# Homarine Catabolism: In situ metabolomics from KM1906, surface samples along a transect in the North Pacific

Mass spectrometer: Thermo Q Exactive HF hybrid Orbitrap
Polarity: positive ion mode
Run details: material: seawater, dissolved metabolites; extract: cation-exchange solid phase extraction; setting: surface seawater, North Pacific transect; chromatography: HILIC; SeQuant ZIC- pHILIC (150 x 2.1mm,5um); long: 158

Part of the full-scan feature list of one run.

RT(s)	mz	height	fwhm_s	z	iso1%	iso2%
828	380.895	1.7e4	19	-	-	-
828	136.112	1.7e4	37	-	-	-
829	357.099	1.8e4	62	-	-	-
829	353.936	1.6e4	45	-	-	-
830	323.910	1.9e4	74	-	-	-
830	248.961	1.6e4	9	-	-	-
830	96.053	1.5e4	23	-	-	-
831	286.957	3.4e4	16	-	-	-
831	298.902	2.0e4	60	-	-	-
831	172.097	1.5e4	87	-	-	-
832	262.939	2.1e4	15	-	-	-
833	77.039	3.0e4	39	-	-	-
833	270.041	2.9e4	18	-	-	-
833	313.984	2.8e4	52	-	-	-
833	183.102	1.6e4	42	-	-	-
833	642.874	1.6e4	15	-	-	-
834	268.947	7.2e4	16	-	-	-
834	321.967	2.7e4	15	-	-	-
834	602.882	2.4e4	18	-	-	-
835	318.939	4.8e4	65	-	-	-
835	392.960	3.0e4	93	-	-	-
836	470.940	4.3e4	13	-	-	-
836	364.028	3.7e4	15	-	-	-
836	308.939	3.0e4	17	-	-	-
836	364.935	1.8e4	18	-	-	-
836	387.939	1.8e4	17	-	-	-
837	309.973	2.6e4	20	-	-	-
837	194.988	1.7e4	25	-	-	-
837	414.929	1.5e4	14	-	-	-
838	524.904	3.1e4	18	-	-	-
840	542.915	2.6e4	19	-	-	-
840	288.995	1.9e4	17	-	-	-
840	362.993	1.6e4	15	-	-	-
840	504.861	1.5e4	26	-	-	-
841	420.930	2.0e4	18	-	-	-
841	227.440	1.6e4	35	-	-	-
843	227.436	1.6e4	19	-	-	-
843	344.892	1.5e4	13	-	-	-
844	88.087	1.5e4	27	-	-	-
845	578.868	1.8e4	59	-	-	-
845	460.854	1.7e4	10	-	-	-
846	556.843	2.1e4	9	-	-	-
846	174.113	1.6e4	39	-	-	-
847	480.859	1.8e4	9	-	-	-
847	230.916	1.5e4	8	-	-	-
849	196.941	2.1e4	8	-	-	-
849	272.143	1.6e4	21	-	-	-
850	156.948	4.5e4	13	-	-	-
851	116.082	1.7e4	44	-	-	-
851	416.862	1.6e4	22	-	-	-
852	134.967	5.0e4	12	-	-	-
853	180.894	3.4e4	9	-	-	-
853	338.886	2.5e4	8	-	-	-
853	234.134	2.0e4	149	-	-	-
853	127.112	1.9e4	35	-	-	-
853	232.985	1.5e4	10	-	-	-
853	170.118	1.5e4	8	-	-	-
854	378.906	5.0e4	11	-	-	-
854	300.928	3.5e4	23	-	-	-
854	456.883	2.8e4	59	-	-	-
854	520.838	2.2e4	11	-	-	-
854	202.144	1.6e4	40	-	-	-
855	420.878	5.6e4	8	-	-	-
855	184.949	2.9e4	15	-	-	-
855	576.832	2.7e4	8	-	-	-
855	198.944	2.3e4	17	-	-	-
855	354.051	2.2e4	18	-	-	-
855	166.916	2.1e4	8	-	-	-
855	442.860	1.8e4	8	-	-	-
855	205.947	1.8e4	9	-	-	-
855	276.898	1.7e4	6	-	-	-
855	180.102	1.5e4	15	-	-	-
856	284.870	6.5e4	9	-	-	-
856	498.855	5.4e4	9	1	26	-
856	204.913	4.8e4	11	-	-	-
856	295.973	1.9e4	55	-	-	-
856	306.852	1.8e4	7	-	-	-
856	299.932	1.5e4	9	-	-	-
857	240.956	5.6e4	11	-	-	-
857	239.923	4.8e4	9	-	-	-
857	342.900	2.6e4	10	-	-	-
857	618.804	2.2e4	8	-	-	-
857	493.900	2.1e4	8	-	-	-
857	404.819	2.1e4	8	-	-	-
857	100.040	2.1e4	85	-	-	-
857	360.906	1.5e4	6	-	-	-
858	144.934	3.4e4	27	-	-	-
858	520.355	3.0e4	9	-	-	-
858	319.880	2.8e4	8	-	-	-
858	202.997	1.7e4	24	-	-	-
858	284.295	1.5e4	28	-	-	-
858	199.930	1.5e4	6	-	-	-
859	460.815	2.4e4	6	-	-	-
859	224.979	2.3e4	12	-	-	-
859	415.922	1.7e4	4	-	-	-
859	451.928	1.6e4	37	-	-	-
859	613.849	1.6e4	4	-	-	-
860	292.942	4.5e4	20	-	-	-
860	128.107	2.0e4	275	-	-	-
860	384.833	1.8e4	6	-	-	-
861	261.943	2.5e4	27	-	-	-
861	607.870	3.8e4	17	-	-	-
861	450.904	2.6e4	18	-	-	-
861	612.825	2.4e4	7	-	-	-
861	166.064	1.6e4	8	-	-	-
861	295.917	1.5e4	16	-	-	-
862	223.977	6.2e4	219	-	-	-
862	97.017	1.8e4	23	-	-	-
862	215.961	1.6e4	11	-	-	-
863	85.051	7.9e4	16	-	-	-
863	96.056	7.1e4	9	-	-	-
863	120.056	5.6e4	16	-	-	-
863	123.056	3.9e4	21	-	-	-
863	107.061	3.3e4	10	-	-	-
863	288.290	1.6e4	19	-	-	-
863	120.957	1.6e4	15	-	-	-
864	97.040	7.4e4	24	-	-	-
864	159.022	4.4e4	7	-	-	-
864	69.045	3.8e4	20	-	-	-
864	333.969	3.4e4	20	-	-	-
864	86.097	2.6e4	22	-	-	-
864	144.081	1.9e4	46	-	-	-
864	73.040	1.9e4	28	-	-	-
864	106.066	1.8e4	12	-	-	-
864	105.070	1.8e4	93	-	-	-
864	135.067	1.6e4	27	-	-	-
865	179.010	6.4e4	19	-	-	-
865	486.859	3.3e4	18	-	-	-
865	599.955	2.8e4	10	-	-	-
865	407.936	2.3e4	15	-	-	-
865	330.954	2.3e4	17	-	-	-
865	148.112	2.2e4	35	-	-	-
865	675.936	1.9e4	13	-	-	-
865	108.045	1.7e4	33	-	-	-
865	140.107	1.6e4	48	-	-	-
865	120.081	1.5e4	9	-	-	-
865	183.161	1.5e4	18	-	-	-
866	235.951	6.7e4	19	-	-	-
866	96.045	6.4e4	28	-	-	-
866	251.991	6.3e4	209	-	-	-
866	481.904	3.9e4	13	-	-	-
866	680.892	2.4e4	12	-	-	-
866	601.853	2.2e4	15	-	-	-
866	281.008	2.2e4	18	-	-	-
866	716.847	2.2e4	11	-	-	-
866	139.979	2.0e4	19	-	-	-
866	229.199	1.9e4	16	-	-	-
866	565.898	1.8e4	12	-	-	-
866	711.892	1.7e4	10	-	-	-
866	140.126	1.5e4	21	-	-	-
867	478.010	7.6e4	11	-	-	-
867	712.953	7.1e4	11	-	-	-
867	707.998	5.7e4	9	-	-	-
867	250.018	2.6e4	12	-	-	-
867	832.902	2.6e4	11	-	-	-
867	70.041	2.5e4	22	-	-	-
867	596.898	2.3e4	13	-	-	-
867	97.051	2.3e4	11	-	-	-
867	604.911	2.0e4	13	-	-	-
867	440.993	1.9e4	11	-	-	-
867	117.103	1.9e4	275	-	-	-
867	170.118	1.9e4	34	-	-	-
867	121.051	1.9e4	11	-	-	-
867	211.005	1.8e4	12	-	-	-
867	714.950	1.7e4	11	-	-	-
867	595.000	1.7e4	8	-	-	-
867	721.803	1.6e4	15	-	-	-
867	709.995	1.6e4	7	-	-	-
867	822.991	1.5e4	7	-	-	-
868	366.910	3.2e4	17	-	-	-
868	827.947	3.1e4	9	-	-	-
868	445.949	3.0e4	14	-	-	-
868	124.041	1.9e4	58	-	-	-
868	127.087	1.6e4	63	-	-	-
868	325.999	1.6e4	13	-	-	-
869	135.024	2.5e4	14	-	-	-
869	369.967	1.7e4	9	-	-	-
870	230.995	6.2e4	15	-	-	-
870	484.961	2.1e4	12	-	-	-
870	719.905	1.8e4	11	-	-	-
870	84.081	1.6e4	20	-	-	-
870	210.196	1.6e4	77	-	-	-
871	602.915	7.8e4	15	-	-	-
871	487.921	7.0e4	17	-	-	-
871	717.909	5.0e4	14	-	-	-
871	722.864	3.3e4	16	-	-	-
871	129.091	2.2e4	33	-	-	-
871	195.122	2.0e4	133	-	-	-
871	170.154	1.8e4	42	-	-	-
871	241.003	1.7e4	41	-	-	-
871	340.348	1.7e4	48	-	-	-
872	372.926	7.6e4	19	-	-	-
872	176.962	2.7e4	27	-	-	-
872	412.891	2.6e4	24	-	-	-
872	259.929	2.6e4	20	-	-	-
872	497.831	2.5e4	7	-	-	-
872	606.809	1.9e4	17	-	-	-
872	371.865	1.8e4	20	-	-	-
872	213.160	1.8e4	92	-	-	-
872	166.050	1.8e4	267	-	-	-
